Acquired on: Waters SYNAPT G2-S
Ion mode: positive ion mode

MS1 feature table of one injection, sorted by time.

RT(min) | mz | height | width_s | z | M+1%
11.95 | 434.192 | 4.3e2 | 5 | - | -
11.95 | 183.083 | 5.5e2 | 18 | - | -
11.95 | 275.092 | 5.1e2 | 10 | - | -
11.96 | 761.203 | 6.0e2 | 2 | - | -
11.96 | 515.210 | 5.3e2 | 3 | - | -
11.96 | 329.103 | 8.9e2 | 7 | - | -
11.96 | 324.149 | 7.4e2 | 6 | - | -
11.96 | 349.325 | 5.1e2 | 7 | - | -
11.96 | 573.230 | 4.9e2 | 9 | - | -
11.96 | 835.227 | 6.1e2 | 7 | - | -
11.96 | 523.236 | 5.1e2 | 9 | - | -
11.96 | 214.249 | 4.6e2 | 1 | - | -
11.97 | 604.273 | 7.5e2 | 2 | - | -
11.97 | 524.220 | 5.8e2 | 4 | - | -
11.97 | 405.163 | 5.3e2 | 4 | - | -
11.97 | 363.155 | 4.4e2 | 21 | - | -
11.98 | 361.136 | 4.9e2 | 15 | - | -
11.98 | 560.221 | 4.5e2 | 2 | - | -
11.98 | 252.119 | 4.5e2 | 2 | - | -
11.98 | 505.228 | 6.1e2 | 5 | - | -
11.98 | 280.116 | 4.9e2 | 5 | - | -
11.98 | 415.167 | 4.3e2 | 9 | - | -
11.99 | 907.246 | 7.1e2 | 14 | - | -
11.99 | 452.200 | 6.0e2 | 15 | - | -
11.99 | 152.070 | 5.6e2 | 2 | - | -
11.99 | 544.164 | 6.3e2 | 5 | - | -
11.99 | 159.045 | 4.9e2 | 11 | - | -
12.00 | 242.280 | 6.8e2 | 11 | - | -
12.00 | 772.348 | 4.4e2 | 6 | - | -
12.00 | 356.114 | 7.8e2 | 3 | - | -
12.00 | 533.236 | 4.5e2 | 7 | - | -
12.00 | 467.228 | 4.4e2 | 2 | - | -
12.00 | 686.236 | 4.6e2 | 6 | - | -
12.01 | 352.211 | 5.9e2 | 4 | - | -
12.01 | 550.242 | 5.7e2 | 4 | 1 | 43
12.01 | 296.291 | 5.1e2 | 8 | - | -
12.02 | 400.138 | 6.7e2 | 15 | - | -
12.02 | 714.302 | 4.5e2 | 5 | - | -
12.02 | 270.140 | 4.4e2 | 7 | - | -
12.05 | 576.267 | 4.4e2 | 4 | - | -
12.05 | 241.269 | 4.9e2 | 7 | - | -
12.05 | 687.193 | 4.4e2 | 8 | - | -
12.05 | 304.080 | 5.6e2 | 5 | - | -
12.05 | 521.205 | 4.9e2 | 6 | - | -
12.05 | 258.277 | 4.9e2 | 7 | - | -
12.05 | 473.128 | 4.7e2 | 7 | - | -
12.05 | 502.197 | 4.6e2 | 6 | - | -
12.06 | 659.236 | 5.7e2 | 18 | - | -
12.06 | 111.090 | 5.7e2 | 1 | - | -
12.06 | 416.152 | 4.8e2 | 9 | - | -
12.07 | 517.168 | 7.9e2 | 3 | - | -
12.08 | 505.225 | 6.4e2 | 5 | - | -
12.09 | 610.181 | 4.9e2 | 5 | - | -
12.09 | 670.263 | 6.6e2 | 3 | - | -
12.09 | 172.040 | 4.7e2 | 4 | - | -
12.09 | 603.267 | 8.6e2 | 8 | - | -
12.09 | 374.336 | 5.0e2 | 3 | - | -
12.09 | 400.134 | 4.8e2 | 3 | - | -
12.10 | 462.201 | 6.7e2 | 4 | - | -
12.10 | 270.142 | 4.8e2 | 20 | - | -
12.12 | 772.346 | 5.2e2 | 4 | - | -
12.12 | 909.245 | 5.0e2 | 3 | - | -
12.12 | 338.157 | 4.3e2 | 9 | - | -
12.12 | 493.232 | 4.8e2 | 2 | - | -
12.12 | 595.257 | 4.6e2 | 8 | - | -
12.12 | 400.138 | 9.0e2 | 6 | - | -
12.12 | 599.227 | 6.2e2 | 5 | - | -
12.12 | 356.111 | 5.4e2 | 8 | - | -
12.12 | 644.271 | 4.7e2 | 9 | - | -
12.13 | 280.113 | 8.0e2 | 4 | - | -
12.13 | 528.190 | 6.4e2 | 10 | - | -
12.13 | 155.087 | 4.6e2 | 4 | - | -
12.13 | 502.197 | 4.6e2 | 2 | - | -
12.13 | 343.291 | 4.5e2 | 4 | - | -
12.13 | 303.105 | 4.3e2 | 4 | - | -
12.14 | 515.209 | 7.2e2 | 1 | - | -
12.14 | 906.255 | 5.8e2 | 2 | - | -
12.14 | 474.181 | 5.6e2 | 4 | - | -
12.14 | 489.196 | 5.2e2 | 4 | - | -
12.14 | 982.260 | 4.5e2 | 8 | - | -
12.14 | 686.200 | 8.7e2 | 2 | - | -
12.14 | 286.307 | 6.3e2 | 6 | - | -
12.14 | 615.200 | 5.4e2 | 25 | - | -
12.14 | 434.191 | 4.9e2 | 2 | - | -
12.14 | 433.169 | 4.7e2 | 2 | - | -
12.15 | 684.203 | 4.7e2 | 1 | - | -
12.15 | 556.236 | 5.2e2 | 11 | - | -
12.15 | 418.149 | 4.9e2 | 2 | - | -
12.16 | 906.247 | 8.9e2 | 4 | 1 | 72
12.16 | 832.235 | 7.5e2 | 2 | - | -
12.16 | 315.075 | 5.6e2 | 3 | - | -
12.16 | 166.084 | 4.6e2 | 9 | - | -
12.16 | 258.275 | 5.7e2 | 4 | - | -
12.16 | 347.309 | 5.1e2 | 2 | - | -
12.16 | 285.330 | 4.4e2 | 7 | - | -
12.16 | 431.158 | 4.4e2 | 3 | - | -
12.17 | 577.247 | 8.6e2 | 6 | - | -
12.17 | 268.296 | 5.5e2 | 18 | - | -
12.17 | 505.230 | 5.1e2 | 7 | - | -
12.17 | 611.177 | 5.0e2 | 4 | - | -
